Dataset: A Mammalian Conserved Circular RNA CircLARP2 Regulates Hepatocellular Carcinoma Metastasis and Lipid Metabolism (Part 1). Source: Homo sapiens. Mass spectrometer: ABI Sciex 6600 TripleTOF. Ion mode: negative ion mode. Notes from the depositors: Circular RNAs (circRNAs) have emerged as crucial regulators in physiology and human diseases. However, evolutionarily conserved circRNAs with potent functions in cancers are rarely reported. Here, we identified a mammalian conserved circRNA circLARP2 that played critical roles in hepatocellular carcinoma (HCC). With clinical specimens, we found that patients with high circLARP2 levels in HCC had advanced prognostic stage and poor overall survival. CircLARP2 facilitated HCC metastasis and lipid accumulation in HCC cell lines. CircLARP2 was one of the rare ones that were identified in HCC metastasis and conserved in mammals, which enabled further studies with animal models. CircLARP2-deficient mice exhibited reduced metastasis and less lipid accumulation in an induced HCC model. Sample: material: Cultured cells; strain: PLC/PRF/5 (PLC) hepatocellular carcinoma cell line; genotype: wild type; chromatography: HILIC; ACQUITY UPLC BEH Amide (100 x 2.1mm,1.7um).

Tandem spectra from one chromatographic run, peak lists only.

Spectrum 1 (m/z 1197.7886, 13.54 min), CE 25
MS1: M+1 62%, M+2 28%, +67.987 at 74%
<mz_values>102.0400 141.1344 206.0207 215.2460 616.5788 686.9987 721.9969 761.3916 768.5414 1197.7858</mz_values>
<intensity_values>79 76 88 81 93 94 94 87 88 100</intensity_values>

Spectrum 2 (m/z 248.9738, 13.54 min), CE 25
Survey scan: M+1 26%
<mz_values>112.9849 248.9740</mz_values>
<intensity_values>47 100</intensity_values>

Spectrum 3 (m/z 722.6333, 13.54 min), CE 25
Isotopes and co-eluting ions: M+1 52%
<mz_values>89.0236 126.9040 303.2334</mz_values>
<intensity_values>100 5 10</intensity_values>

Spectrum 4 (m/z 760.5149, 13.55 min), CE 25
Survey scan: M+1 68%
<mz_values>112.9846 126.9044 253.2182 255.2338 283.2648</mz_values>
<intensity_values>7 100 5 65 6</intensity_values>

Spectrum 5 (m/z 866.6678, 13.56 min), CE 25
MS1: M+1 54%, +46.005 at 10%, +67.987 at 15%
<mz_values>259.2435 279.2330 303.2339 806.6461</mz_values>
<intensity_values>8 5 100 21</intensity_values>

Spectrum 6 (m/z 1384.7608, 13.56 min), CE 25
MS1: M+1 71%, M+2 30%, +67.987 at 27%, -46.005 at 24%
<mz_values>112.9848 180.9725 227.9343 479.0657 563.4228 756.1666 1134.8008 1156.7646</mz_values>
<intensity_values>100 19 12 10 15 11 14 17</intensity_values>

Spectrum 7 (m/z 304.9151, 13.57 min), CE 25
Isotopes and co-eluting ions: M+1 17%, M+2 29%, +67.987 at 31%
<mz_values>146.9610 174.9559</mz_values>
<intensity_values>15 100</intensity_values>

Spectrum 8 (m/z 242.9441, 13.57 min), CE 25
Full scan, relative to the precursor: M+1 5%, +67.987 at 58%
<mz_values>146.9608 174.9559</mz_values>
<intensity_values>27 100</intensity_values>

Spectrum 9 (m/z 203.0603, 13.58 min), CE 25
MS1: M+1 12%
<mz_values>114.9377 118.9654 156.9990 160.8920 161.0129 203.0606</mz_values>
<intensity_values>9 11 6 5 100 21</intensity_values>

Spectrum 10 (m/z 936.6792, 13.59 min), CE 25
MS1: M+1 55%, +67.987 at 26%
<mz_values>112.9849 273.7201 804.1586</mz_values>
<intensity_values>100 4 5</intensity_values>

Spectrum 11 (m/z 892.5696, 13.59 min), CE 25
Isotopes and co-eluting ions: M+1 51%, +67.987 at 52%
<mz_values>112.9850 177.9775 281.2493 305.2501 309.2805 329.2498 337.3119 464.3191 756.5944 824.5949 832.6564</mz_values>
<intensity_values>5 4 25 7 100 31 24 6 70 12 8</intensity_values>

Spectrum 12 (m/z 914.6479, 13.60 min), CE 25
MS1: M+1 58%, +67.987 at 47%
<mz_values>112.9849 255.2354 786.6584 854.6634</mz_values>
<intensity_values>100 4 5 7</intensity_values>

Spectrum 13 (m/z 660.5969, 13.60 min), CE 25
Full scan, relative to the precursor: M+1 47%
<mz_values>96.0426 121.1063 237.2226 254.8741 404.3896</mz_values>
<intensity_values>59 51 62 49 100</intensity_values>

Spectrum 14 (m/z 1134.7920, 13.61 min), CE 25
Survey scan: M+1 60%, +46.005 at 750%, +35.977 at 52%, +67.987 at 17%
<mz_values>83.0129 87.0079 89.0236 97.0287 101.0236 112.9850 113.0238 119.0343 125.0236 131.0348 143.0342 149.0449 161.0452 179.0560 221.0672 263.0786 457.3673 474.4476 648.6330 810.6897 954.2393 972.7327 1134.8008</mz_values>
<intensity_values>6 9 86 9 78 7 42 34 7 10 42 6 67 100 55 19 5 7 30 33 6 12 54</intensity_values>

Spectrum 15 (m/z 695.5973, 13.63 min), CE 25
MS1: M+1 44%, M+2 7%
<mz_values>78.2747 89.7973 474.3155</mz_values>
<intensity_values>95 88 100</intensity_values>

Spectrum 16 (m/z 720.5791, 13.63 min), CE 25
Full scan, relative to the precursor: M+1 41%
<mz_values>87.0081 112.9848 312.9293 625.2603 679.2940</mz_values>
<intensity_values>4 100 4 4 4</intensity_values>

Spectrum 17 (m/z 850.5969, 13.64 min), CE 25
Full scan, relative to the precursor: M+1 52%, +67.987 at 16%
<mz_values>109.8662 198.2106 217.7797 281.2489 305.2505 309.2823 335.2983 337.3127 363.3275 365.3417 462.3020 782.6089 800.6736</mz_values>
<intensity_values>6 6 10 69 29 15 14 100 54 8 9 77 17</intensity_values>

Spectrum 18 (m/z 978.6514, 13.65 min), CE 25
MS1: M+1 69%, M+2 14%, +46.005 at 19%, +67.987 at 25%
<mz_values>112.9848 180.9738</mz_values>
<intensity_values>100 9</intensity_values>

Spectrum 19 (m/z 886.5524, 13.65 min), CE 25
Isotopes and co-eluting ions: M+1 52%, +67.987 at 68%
<mz_values>89.0236 108.8605 168.0423 253.2209 281.2490 309.2810 337.3134 411.2100 519.4082 520.2366 548.2687 576.3000 699.9563 826.6915 838.3262 886.5486</mz_values>
<intensity_values>100 4 8 4 22 11 10 7 4 9 8 14 5 45 4 73</intensity_values>

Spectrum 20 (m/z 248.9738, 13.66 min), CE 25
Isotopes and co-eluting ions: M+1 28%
<mz_values>112.9849 248.9739</mz_values>
<intensity_values>44 100</intensity_values>

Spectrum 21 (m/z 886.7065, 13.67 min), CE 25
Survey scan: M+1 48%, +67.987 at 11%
<mz_values>78.9581 89.0236 164.9270 168.0428 281.2509 309.2816 337.3131 548.2724 576.3099 796.6747 826.6925</mz_values>
<intensity_values>9 100 4 18 11 5 6 4 5 4 82</intensity_values>

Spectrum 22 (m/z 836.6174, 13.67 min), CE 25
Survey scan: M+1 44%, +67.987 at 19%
<mz_values>181.8714 217.7904 259.2428 281.2492 300.7935 303.1978 303.2343 353.3434 412.0312 516.6775</mz_values>
<intensity_values>4 5 6 6 4 7 100 29 4 4</intensity_values>

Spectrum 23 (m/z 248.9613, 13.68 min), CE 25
<mz_values>112.9849 180.9112</mz_values>
<intensity_values>100 4</intensity_values>

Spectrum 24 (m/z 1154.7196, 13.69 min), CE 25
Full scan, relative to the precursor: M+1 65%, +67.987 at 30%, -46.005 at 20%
<mz_values>101.0235 112.9849 180.9729 972.7371</mz_values>
<intensity_values>6 100 11 15</intensity_values>

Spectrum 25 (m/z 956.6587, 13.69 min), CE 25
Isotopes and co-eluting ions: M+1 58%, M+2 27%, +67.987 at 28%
<mz_values>100.9328 112.9849 115.9201 126.9045 158.9750 281.2489 888.5562</mz_values>
<intensity_values>7 100 39 18 32 8 11</intensity_values>

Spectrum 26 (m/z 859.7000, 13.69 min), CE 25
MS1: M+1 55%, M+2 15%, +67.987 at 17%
<mz_values>78.9581 168.0428 799.6729</mz_values>
<intensity_values>5 17 100</intensity_values>

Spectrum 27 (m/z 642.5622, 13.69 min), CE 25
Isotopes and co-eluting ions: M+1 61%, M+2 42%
<mz_values>93.9701 217.2287 245.9601 298.7292 569.1768</mz_values>
<intensity_values>63 100 66 85 74</intensity_values>

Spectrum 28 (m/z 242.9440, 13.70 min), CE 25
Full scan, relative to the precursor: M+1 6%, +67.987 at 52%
<mz_values>146.9608 174.9559</mz_values>
<intensity_values>27 100</intensity_values>

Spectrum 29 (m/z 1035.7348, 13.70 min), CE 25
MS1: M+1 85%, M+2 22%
<mz_values>105.5721 123.6093 241.4010 279.7946 999.7660</mz_values>
<intensity_values>45 55 59 58 100</intensity_values>

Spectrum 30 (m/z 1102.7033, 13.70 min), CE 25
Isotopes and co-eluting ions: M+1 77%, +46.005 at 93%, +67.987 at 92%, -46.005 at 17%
<mz_values>89.0238 101.0242 102.9558 118.9657 126.9048 128.0345 128.9594 129.0546 259.0149 347.3607 492.7229 830.6287 848.6329 972.7396 995.7557 1010.6854 1056.6880</mz_values>
<intensity_values>12 16 18 15 16 17 43 12 26 10 9 36 10 35 11 100 65</intensity_values>

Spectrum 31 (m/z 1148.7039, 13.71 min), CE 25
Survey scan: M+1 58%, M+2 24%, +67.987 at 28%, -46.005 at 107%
<mz_values>79.9205 101.0236 104.9538 113.0236 131.1299 146.9610 161.0455 174.9558 179.0562 221.0680 230.7725 251.8243 259.0135 419.1754 830.6293 1000.0301 1010.6910 1056.6915</mz_values>
<intensity_values>10 18 11 12 10 43 12 100 14 15 11 13 12 12 14 15 30 45</intensity_values>

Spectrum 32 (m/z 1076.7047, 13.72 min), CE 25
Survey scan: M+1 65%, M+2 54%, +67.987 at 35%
<mz_values>102.9560 379.8267</mz_values>
<intensity_values>100 4</intensity_values>

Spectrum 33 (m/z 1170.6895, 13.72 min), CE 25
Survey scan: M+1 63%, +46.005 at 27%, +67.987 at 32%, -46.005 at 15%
<mz_values>90.8964 112.9850 191.8103 217.7767 259.0134 261.7480 479.6838 830.6226 1009.2181 1010.6794 1056.6945 1078.6705</mz_values>
<intensity_values>15 65 15 24 28 15 15 26 17 100 57 53</intensity_values>

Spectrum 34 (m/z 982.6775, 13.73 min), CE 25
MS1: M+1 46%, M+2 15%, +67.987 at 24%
<mz_values>112.9849</mz_values>
<intensity_values>100</intensity_values>

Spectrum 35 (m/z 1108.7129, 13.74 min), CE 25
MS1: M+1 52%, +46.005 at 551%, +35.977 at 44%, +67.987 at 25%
<mz_values>89.0235 95.9024 101.0235 113.0236 119.0341 161.0456 179.0555 217.0835 243.0481 648.6285 814.6427 972.7399 994.7084 1091.6945</mz_values>
<intensity_values>58 15 53 41 34 20 40 15 28 27 28 100 70 17</intensity_values>

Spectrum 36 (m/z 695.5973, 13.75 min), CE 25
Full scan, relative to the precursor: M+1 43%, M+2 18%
<mz_values>75.1294 81.8394 82.2969 99.5591 148.2453 202.4373 267.5902 371.8823 439.2535</mz_values>
<intensity_values>93 91 84 82 100 81 88 92 94</intensity_values>

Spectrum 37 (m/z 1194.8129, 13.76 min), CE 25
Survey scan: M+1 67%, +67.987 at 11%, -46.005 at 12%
<mz_values>89.0236 97.9465 101.0239 113.0240 119.0342 125.9424 143.0340 159.8217 161.0454 179.0557 221.0674 263.0775 312.9566 405.7157 612.4545 662.6464 824.7083 1148.8046</mz_values>
<intensity_values>66 8 57 32 20 9 42 8 48 88 37 19 9 9 9 24 25 100</intensity_values>

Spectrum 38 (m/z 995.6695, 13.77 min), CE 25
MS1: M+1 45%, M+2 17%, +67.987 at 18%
<mz_values>112.9849 180.9735 243.0489 799.6716</mz_values>
<intensity_values>100 13 10 10</intensity_values>

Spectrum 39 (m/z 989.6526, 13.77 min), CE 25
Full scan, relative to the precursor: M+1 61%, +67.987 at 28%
<mz_values>146.9605 174.9559</mz_values>
<intensity_values>27 100</intensity_values>

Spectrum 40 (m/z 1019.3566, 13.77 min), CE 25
<mz_values>85.0289 89.0235 90.0273 101.0236 113.0237 119.0344 131.0352 143.0347 149.0454 161.0452 179.0560 367.3601 648.6296 649.6360 793.6756 811.6861 972.7407 973.7430</mz_values>
<intensity_values>5 69 5 48 33 24 5 19 5 21 31 5 8 18 8 17 10 100</intensity_values>

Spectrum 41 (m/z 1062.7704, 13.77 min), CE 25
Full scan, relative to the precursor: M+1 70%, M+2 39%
<mz_values>89.0235 101.0239 112.9852 126.1542 266.8274 399.0965 638.2291 972.7405</mz_values>
<intensity_values>100 25 32 19 23 24 21 40</intensity_values>

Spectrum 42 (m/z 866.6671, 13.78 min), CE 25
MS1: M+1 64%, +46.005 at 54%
<mz_values>303.2338 524.0692 545.2211 659.8131 806.6451</mz_values>
<intensity_values>100 9 10 8 19</intensity_values>

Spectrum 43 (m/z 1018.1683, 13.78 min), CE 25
<mz_values>89.0236 101.0236 113.0237 119.0343 131.0343 143.0345 161.0452 179.0560 367.3593 648.6323 792.6757 810.6863 972.7393</mz_values>
<intensity_values>41 34 22 18 4 12 16 23 5 18 10 15 100</intensity_values>

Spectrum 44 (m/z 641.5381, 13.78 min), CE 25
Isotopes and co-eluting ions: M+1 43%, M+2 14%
<mz_values>105.8966 217.0869 311.0363 564.2653</mz_values>
<intensity_values>64 100 69 75</intensity_values>

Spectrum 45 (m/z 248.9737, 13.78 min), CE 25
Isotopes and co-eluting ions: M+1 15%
<mz_values>112.9848 150.9585 156.8700 248.9739</mz_values>
<intensity_values>5 1 1 100</intensity_values>

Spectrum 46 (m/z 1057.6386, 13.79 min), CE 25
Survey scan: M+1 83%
<mz_values>120.9412 127.9831 146.9603 174.9559 242.9445 663.2485 1011.6844</mz_values>
<intensity_values>4 4 9 100 13 4 7</intensity_values>

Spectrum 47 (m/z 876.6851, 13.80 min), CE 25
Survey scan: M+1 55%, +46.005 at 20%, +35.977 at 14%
<mz_values>168.0431 208.7684 219.9232 799.6722 826.6967 876.6813</mz_values>
<intensity_values>19 14 14 100 29 30</intensity_values>

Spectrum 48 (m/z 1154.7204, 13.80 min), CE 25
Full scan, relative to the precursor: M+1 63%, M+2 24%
<mz_values>112.9850 171.8264 180.9717 234.0402 301.9474 873.1459</mz_values>
<intensity_values>100 10 12 12 21 13</intensity_values>

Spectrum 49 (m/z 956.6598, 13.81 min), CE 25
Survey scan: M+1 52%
<mz_values>112.9848 196.1679 506.5670 775.9868</mz_values>
<intensity_values>100 13 14 14</intensity_values>

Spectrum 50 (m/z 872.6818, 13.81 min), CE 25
<mz_values>78.9581 152.9955 279.2344 281.2502 307.2649 335.2965 367.3593 417.2398 503.3539 521.3649 785.6104 812.6683</mz_values>
<intensity_values>25 48 24 42 10 7 100 17 56 26 65 29</intensity_values>

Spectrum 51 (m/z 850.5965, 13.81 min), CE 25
<mz_values>78.9581 168.0427 305.2497 335.2965 365.3438 782.6167 800.6766</mz_values>
<intensity_values>5 14 14 20 4 5 100</intensity_values>
